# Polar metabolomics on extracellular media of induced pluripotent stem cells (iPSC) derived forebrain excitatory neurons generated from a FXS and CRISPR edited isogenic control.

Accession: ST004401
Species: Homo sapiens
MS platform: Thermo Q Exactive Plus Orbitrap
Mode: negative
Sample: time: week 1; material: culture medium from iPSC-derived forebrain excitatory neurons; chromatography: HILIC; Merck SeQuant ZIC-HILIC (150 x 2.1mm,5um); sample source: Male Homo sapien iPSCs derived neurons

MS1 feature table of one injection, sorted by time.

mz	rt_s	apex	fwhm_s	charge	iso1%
619.068	582	2.4e5	19	1	21
129.018	583	1.5e5	22	-	-
819.116	583	7.2e4	22	1	49
83.012	583	6.6e4	25	-	-
143.070	583	5.6e4	179	-	-
330.095	583	4.6e4	13	1	36
356.037	583	4.2e4	13	-	-
411.036	583	3.5e4	21	-	-
429.034	583	2.0e5	17	1	17
605.090	584	1.2e5	22	-	-
182.996	584	8.6e4	15	-	-
450.994	584	7.6e4	18	-	-
196.042	584	7.0e4	17	-	-
404.123	584	5.3e4	22	-	-
139.006	584	5.1e4	20	-	-
86.031	584	4.4e4	19	-	-
203.057	584	4.0e4	6	-	-
391.050	584	3.9e4	23	-	-
265.148	584	3.8e4	25	-	-
78.966	584	3.6e4	30	-	-
165.040	584	3.2e4	12	-	-
176.027	586	1.4e5	22	-	-
193.052	586	7.6e4	9	-	-
119.034	586	5.7e4	30	-	-
425.035	586	5.2e4	25	-	-
836.096	586	3.7e4	13	-	-
123.030	586	3.3e4	6	-	-
115.002	587	2.5e5	23	-	-
87.007	587	2.2e5	20	-	-
841.111	587	1.4e5	23	1	31
191.019	587	7.5e4	23	-	-
79.029	587	4.4e4	10	-	-
76.003	587	4.3e4	12	-	-
297.009	589	1.8e5	29	-	-
280.068	590	1.8e5	10	1	11
374.987	590	7.3e4	29	-	-
111.008	590	7.1e4	28	-	-
165.074	590	4.4e4	64	-	-
112.039	592	2.1e5	248	-	-
154.983	592	4.6e4	32	-	-
77.968	592	4.5e4	76	-	-
296.045	592	3.9e4	12	-	-
381.085	593	5.4e4	8	1	11
180.077	593	3.7e4	12	-	-
162.055	593	3.5e4	16	-	-
250.057	593	3.3e4	10	-	-
165.018	595	1.2e5	13	-	-
215.017	595	1.1e5	36	-	-
154.995	595	8.3e4	39	-	-
349.039	595	3.3e4	35	-	-
74.992	596	1.3e5	15	-	-
312.995	596	8.4e4	13	-	-
125.023	596	3.8e4	26	-	-
278.013	598	1.1e5	6	1	4
155.035	598	1.0e5	9	-	-
224.094	598	7.2e4	3	-	-
193.045	598	6.5e4	7	-	-
223.073	598	5.6e4	6	-	-
143.035	598	5.6e4	13	-	-
158.054	598	5.1e4	6	-	-
227.104	598	4.7e4	4	-	-
144.019	598	4.7e4	12	-	-
219.088	598	4.5e4	9	-	-
117.045	598	4.4e4	17	-	-
190.062	598	4.4e4	16	-	-
370.087	598	4.3e4	10	1	15
172.070	598	4.2e4	12	-	-
266.116	598	4.2e4	6	-	-
212.057	598	4.1e4	12	-	-
215.093	598	3.6e4	10	-	-
149.035	598	3.4e4	16	-	-
186.067	598	3.4e4	6	-	-
160.070	598	3.2e4	9	-	-
126.030	598	3.2e4	7	-	-
78.958	599	1.6e5	9	-	-
176.043	605	8.5e4	33	-	-
221.154	605	5.5e4	58	-	-
156.942	606	9.2e4	58	-	-
156.066	606	5.2e4	70	-	-
218.104	606	4.1e4	26	-	-
215.068	606	3.3e4	17	-	-
213.186	606	3.2e4	35	-	-
169.097	609	1.8e5	58	-	-
117.020	609	1.5e5	9	-	-
159.030	609	9.0e4	17	-	-
123.030	609	5.6e4	10	-	-
140.965	609	4.7e4	55	-	-
192.077	609	4.4e4	12	-	-
236.105	609	3.8e4	33	-	-
100.003	609	3.7e4	20	-	-
115.050	609	3.6e4	46	-	-
192.051	609	3.4e4	26	-	-
164.057	609	3.4e4	12	-	-
78.958	611	2.8e5	12	-	-
172.062	611	2.7e5	16	-	-
173.082	611	1.9e5	19	-	-
210.078	611	1.5e5	17	-	-
158.046	611	1.4e5	19	-	-
108.038	611	1.3e5	26	-	-
161.082	611	1.2e5	17	-	-
282.112	611	1.1e5	33	-	-
94.003	611	1.0e5	17	-	-
155.035	611	9.9e4	10	-	-
160.062	611	9.2e4	17	-	-
203.093	611	8.9e4	12	-	-
217.073	611	8.6e4	7	-	-
151.062	611	8.3e4	9	-	-
199.062	611	7.9e4	17	-	-
115.029	611	7.7e4	9	-	-
149.035	611	7.3e4	14	-	-
98.035	611	6.9e4	17	-	-
137.046	611	6.8e4	17	-	-
176.082	611	6.4e4	19	-	-
104.024	611	6.4e4	19	-	-
188.093	611	5.9e4	26	-	-
135.019	611	5.8e4	19	-	-
215.093	611	5.6e4	16	-	-
79.029	611	5.6e4	10	-	-
149.054	611	5.3e4	12	-	-
76.003	611	5.3e4	14	-	-
117.045	611	5.2e4	25	-	-
201.089	611	5.1e4	13	-	-
197.083	611	4.8e4	14	-	-
219.088	611	4.8e4	14	-	-
160.070	611	4.4e4	14	-	-
189.041	611	4.4e4	13	-	-
164.065	611	4.4e4	12	-	-
257.116	611	4.3e4	19	-	-
174.041	611	4.3e4	14	-	-
220.084	611	4.3e4	9	-	-
141.066	611	4.2e4	14	-	-
97.003	611	4.1e4	12	-	-
187.081	611	4.1e4	12	-	-
146.046	611	4.0e4	13	-	-
144.019	611	4.0e4	10	-	-
126.030	611	4.0e4	13	-	-
72.008	611	4.0e4	36	-	-
126.019	611	4.0e4	48	-	-
155.045	611	3.8e4	16	-	-
268.096	611	3.6e4	6	-	-
145.061	611	3.6e4	12	-	-
217.084	611	3.5e4	7	-	-
122.071	611	3.4e4	19	-	-
271.095	611	3.4e4	12	-	-
182.056	611	3.4e4	12	-	-
149.082	611	3.4e4	7	-	-
195.067	611	3.3e4	13	-	-
141.030	611	3.3e4	30	-	-
136.961	611	3.3e4	12	-	-
180.041	611	3.2e4	12	-	-
211.062	611	3.2e4	7	-	-
227.104	611	5.4e4	6	-	-
158.071	612	1.1e5	9	-	-
223.073	612	6.2e4	10	-	-
110.071	612	5.1e4	29	-	-
218.068	612	4.7e4	23	-	-
172.070	612	4.4e4	16	-	-
207.088	612	4.1e4	16	-	-
181.051	612	3.9e4	16	-	-
134.054	612	3.7e4	12	-	-
189.089	612	3.3e4	13	-	-
307.151	614	1.5e5	13	1	12
335.158	614	1.0e5	14	1	18
228.932	614	5.1e4	55	-	-
187.108	614	5.0e4	12	-	-
283.104	614	3.4e4	22	-	-
152.001	615	5.6e4	44	-	-
148.961	615	5.1e4	54	-	-
251.097	616	1.5e5	25	-	-
94.040	616	5.5e4	19	-	-
264.129	616	5.0e4	12	-	-
153.030	616	4.4e4	19	-	-
119.035	616	3.8e4	6	-	-
167.107	616	3.7e4	32	-	-
246.930	616	3.3e4	52	-	-
239.040	616	3.1e4	20	-	-
252.100	618	5.0e4	45	1	8
158.054	618	4.6e4	25	-	-
115.014	618	4.5e4	20	-	-
122.966	618	4.3e4	49	-	-
84.019	618	3.8e4	20	-	-
173.957	618	3.8e4	46	-	-
168.041	618	3.5e4	12	-	-
76.990	619	3.2e4	32	-	-
233.087	622	1.2e5	29	-	-
265.093	622	3.7e4	33	-	-
264.101	624	1.1e5	36	-	-
425.081	624	1.0e5	12	1	18
178.073	624	3.4e4	6	-	-
211.097	624	3.4e4	61	-	-
132.019	625	8.8e4	25	-	-
143.035	625	7.2e4	6	-	-
76.003	625	6.1e4	6	-	-
118.950	625	4.9e4	38	-	-
131.043	625	4.8e4	6	-	-
100.003	625	4.5e4	6	-	-
187.081	625	4.3e4	6	-	-
146.046	625	4.2e4	7	-	-
72.008	625	3.9e4	41	-	-
187.098	625	3.8e4	35	-	-
112.050	625	3.6e4	46	-	-
144.019	625	3.5e4	9	-	-
192.066	625	3.5e4	46	-	-
131.060	625	3.4e4	6	-	-
141.066	625	3.4e4	7	-	-
121.059	625	3.4e4	6	-	-
122.071	625	3.4e4	6	-	-
158.126	625	3.3e4	42	-	-
154.946	627	1.2e5	57	-	-
136.949	627	5.5e4	55	-	-
106.980	627	4.4e4	44	-	-
216.928	627	4.2e4	32	-	-
165.074	628	3.9e4	49	-	-
118.050	629	1.9e5	319	-	-
158.943	629	5.5e4	51	-	-
222.915	629	5.1e4	54	-	-
196.935	629	3.6e4	33	-	-
219.562	631	1.7e5	15	2	25
192.919	631	5.5e4	54	-	-
440.133	631	2.7e5	12	1	25
152.926	632	5.5e4	52	-	-
74.992	634	1.5e5	38	-	-
176.941	634	6.0e4	52	-	-
240.871	634	4.1e4	10	-	-
352.089	634	4.1e4	10	1	9
199.969	635	1.9e5	17	-	-
117.019	635	1.4e5	9	-	-
107.037	635	9.3e4	6	-	-
253.084	635	7.5e4	3	-	-
76.003	635	5.9e4	9	-	-
115.014	635	5.5e4	7	-	-
123.030	635	4.8e4	7	-	-
126.019	635	4.7e4	10	-	-
197.058	635	4.4e4	9	-	-
197.083	635	4.1e4	12	-	-
95.060	635	3.9e4	10	-	-
174.041	635	3.7e4	6	-	-
163.039	635	3.5e4	20	-	-
182.056	635	3.4e4	6	-	-
221.104	635	3.4e4	28	-	-
189.089	635	3.3e4	6	-	-
153.066	635	3.2e4	7	-	-
99.008	635	3.2e4	9	-	-
162.959	637	9.7e4	57	-	-
224.916	637	4.4e4	51	-	-
149.082	637	3.5e4	9	-	-
168.041	637	3.3e4	6	-	-
115.050	638	3.6e4	10	-	-
117.019	640	9.4e4	6	-	-
321.131	640	8.0e4	17	1	6
180.957	640	6.5e4	58	-	-
146.965	640	4.1e4	33	-	-
188.954	640	3.7e4	13	-	-
112.984	640	3.2e4	15	-	-
262.908	641	3.6e4	38	-	-
74.992	643	1.5e5	35	-	-
117.019	645	1.3e5	7	-	-
146.054	645	1.3e5	25	-	-
211.073	645	1.3e5	12	-	-
89.013	645	1.1e5	38	-	-
98.035	645	7.8e4	20	-	-
123.030	645	6.0e4	12	-	-
215.057	645	5.0e4	12	-	-
119.035	645	4.6e4	6	-	-
298.955	645	4.4e4	12	-	-
139.014	645	4.1e4	10	-	-
229.073	645	3.6e4	7	-	-
106.980	645	3.4e4	12	-	-
220.101	645	3.2e4	15	-	-
115.029	647	7.6e4	22	-	-
176.045	647	6.5e4	7	-	-
197.083	647	4.4e4	7	-	-
188.082	647	3.5e4	13	-	-
199.098	647	3.2e4	12	-	-
276.973	647	1.0e5	15	1	4
76.990	648	3.5e4	13	-	-
88.987	650	1.4e5	6	-	-
174.016	650	5.2e4	13	-	-
151.039	650	4.1e4	89	-	-
116.024	651	2.8e5	25	-	-
117.019	651	2.6e5	7	-	-
184.062	651	2.5e5	25	-	-
138.066	651	2.4e5	31	-	-
228.089	651	2.0e5	3	-	-
120.019	651	2.0e5	6	-	-
183.067	651	1.9e5	53	-	-
94.003	651	1.9e5	6	-	-
133.059	651	1.7e5	34	-	-
200.094	651	1.7e5	22	-	-
191.057	651	1.6e5	25	-	-
132.019	651	1.5e5	6	-	-
225.089	651	1.5e5	10	-	-
96.055	651	1.5e5	6	-	-
147.030	651	1.5e5	20	-	-
158.071	651	1.4e5	38	-	-
135.019	651	1.4e5	6	-	-
199.073	651	1.3e5	13	-	-
143.035	651	1.3e5	12	-	-
237.089	651	1.3e5	3	-	-
164.082	651	1.2e5	29	-	-
142.040	651	1.2e5	58	-	-
230.104	651	1.1e5	3	-	-
255.100	651	1.1e5	3	-	-
241.084	651	1.1e5	3	-	-
226.073	651	1.1e5	3	-	-
165.077	651	1.1e5	12	-	-
176.046	651	1.0e5	39	-	-
185.046	651	1.0e5	26	-	-
243.100	651	9.7e4	3	-	-
229.084	651	9.4e4	3	-	-
239.105	651	9.4e4	3	-	-
224.094	651	9.0e4	10	-	-
94.040	651	8.7e4	12	-	-
146.046	651	8.3e4	12	-	-
223.073	651	8.3e4	3	-	-
240.089	651	8.2e4	3	-	-
212.057	651	7.8e4	20	-	-
218.068	651	7.5e4	4	-	-
215.093	651	7.5e4	26	-	-
189.041	651	7.3e4	12	-	-
117.045	651	7.2e4	23	-	-
126.030	651	6.7e4	10	-	-
257.116	651	6.7e4	4	-	-
165.040	651	6.6e4	25	-	-
197.057	651	6.5e4	12	-	-
220.084	651	6.4e4	3	-	-
244.084	651	6.3e4	3	-	-
251.105	651	6.0e4	3	1	4
155.045	651	6.0e4	7	-	-
227.068	651	5.9e4	3	-	-
108.032	651	5.8e4	17	-	-
227.105	651	5.8e4	3	-	-
238.085	651	5.7e4	3	-	-
163.050	651	5.2e4	13	-	-
239.068	651	4.7e4	3	-	-
115.050	651	4.7e4	15	-	-
112.050	651	4.4e4	12	-	-
205.092	651	4.3e4	6	-	-
256.084	651	4.3e4	4	-	-
268.095	651	4.2e4	3	-	-
94.037	651	4.1e4	119	-	-
296.127	651	4.1e4	4	-	-
127.014	651	3.9e4	15	-	-
211.097	651	3.8e4	6	-	-
240.100	651	3.8e4	4	-	-
250.085	651	3.7e4	4	-	-
271.095	651	3.7e4	4	-	-
252.089	651	3.7e4	4	-	-
235.074	651	3.7e4	3	-	-
280.096	651	3.7e4	4	-	-
257.079	651	3.6e4	4	-	-
234.100	651	3.4e4	4	-	-
245.115	651	3.3e4	4	-	-
224.057	651	3.3e4	4	-	-
265.148	653	3.2e4	20	-	-
256.990	653	3.7e4	4	-	-
88.987	654	2.1e5	7	-	-
194.905	654	1.3e5	36	-	-
152.001	654	6.4e4	7	-	-
332.969	656	2.1e5	6	1	9
212.094	656	1.6e5	55	-	-
117.019	656	1.5e5	6	-	-
252.915	656	1.3e5	5	-	-
158.934	656	1.2e5	9	-	-
107.036	656	1.1e5	7	-	-
201.089	656	7.0e4	20	-	-
267.100	656	6.7e4	4	-	-
191.019	656	6.2e4	7	-	-
226.109	656	5.6e4	3	-	-
197.083	656	5.5e4	13	-	-
220.084	656	5.0e4	4	-	-
238.073	656	5.0e4	17	-	-
178.073	656	4.7e4	7	-	-
222.078	656	4.6e4	4	-	-
192.910	656	4.6e4	6	-	-
254.105	656	4.6e4	3	-	-
187.098	656	4.5e4	22	-	-
207.088	656	4.4e4	7	-	-
231.100	656	4.2e4	4	-	-
134.054	656	4.2e4	7	-	-
123.038	656	4.2e4	6	-	-
121.059	656	4.1e4	16	-	-
266.116	656	3.9e4	3	-	-
131.060	656	3.8e4	12	-	-
270.926	656	3.8e4	3	-	-
238.085	656	3.7e4	7	-	-
510.990	656	3.6e4	6	-	-
259.095	656	3.6e4	9	-	-
170.072	656	3.6e4	7	-	-
103.998	656	3.6e4	61	-	-
226.084	656	3.5e4	4	-	-
236.094	656	3.2e4	7	-	-
134.071	657	1.5e5	36	-	-
238.879	657	6.6e4	20	-	-
216.918	657	5.9e4	9	-	-
100.003	657	4.1e4	16	-	-
149.082	657	4.0e4	7	-	-
374.940	657	4.0e4	15	-	-
260.873	657	3.5e4	6	-	-
133.013	657	3.5e4	7	-	-
